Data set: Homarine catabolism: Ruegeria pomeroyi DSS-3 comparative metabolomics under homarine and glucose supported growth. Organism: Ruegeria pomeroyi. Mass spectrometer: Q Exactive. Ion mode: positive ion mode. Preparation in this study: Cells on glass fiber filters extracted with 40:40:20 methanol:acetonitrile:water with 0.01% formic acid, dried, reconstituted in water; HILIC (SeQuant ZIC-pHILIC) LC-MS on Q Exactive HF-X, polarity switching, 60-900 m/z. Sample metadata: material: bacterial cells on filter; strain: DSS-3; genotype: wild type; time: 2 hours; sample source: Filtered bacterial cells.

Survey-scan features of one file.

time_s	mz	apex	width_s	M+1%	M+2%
1396	315.9706	1.6e4	37	-	-
1397	113.0713	1.1e5	47	-	-
1397	297.9601	4.5e4	86	-	-
1397	60.0673	3.0e4	11	-	-
1397	250.9942	1.9e4	70	-	-
1397	419.9150	1.9e4	76	-	-
1398	184.0375	2.6e4	6	-	-
1398	251.9782	2.4e4	60	-	-
1398	300.9655	1.9e4	79	-	-
1398	255.9417	1.6e4	34	-	-
1398	86.0970	1.6e4	23	-	-
1399	163.0329	5.9e4	63	-	-
1399	203.0068	3.9e4	77	-	-
1399	77.0394	1.9e4	19	-	-
1399	334.0895	1.9e4	38	-	-
1399	238.0350	1.8e4	29	-	-
1399	219.9889	1.7e4	48	-	-
1399	260.9976	1.7e4	30	-	-
1400	124.0413	1.3e5	34	-	-
1400	220.9254	2.4e4	168	-	-
1400	247.9604	1.8e4	46	-	-
1400	302.8688	1.7e4	36	-	-
1401	239.9321	2.6e4	45	-	-
1402	166.0462	5.3e4	126	-	-
1402	143.0108	3.9e4	145	-	-
1403	218.9842	4.9e4	77	-	-
1403	218.9488	1.7e4	14	-	-
1403	198.9056	1.6e4	24	-	-
1404	226.7460	1.6e4	45	-	-
1404	168.0768	1.6e4	10	-	-
1405	92.0374	3.4e4	28	-	-
1405	311.9449	3.1e4	11	-	-
1406	182.0236	6.6e4	77	-	-
1406	273.9601	3.7e4	94	-	-
1406	392.2873	2.5e4	17	-	-
1407	277.0980	2.4e4	29	-	-
1408	274.9941	3.2e4	79	-	-
1408	282.9727	2.7e4	54	-	-
1410	165.0706	3.8e4	57	-	-
1410	374.9034	3.7e4	70	-	-
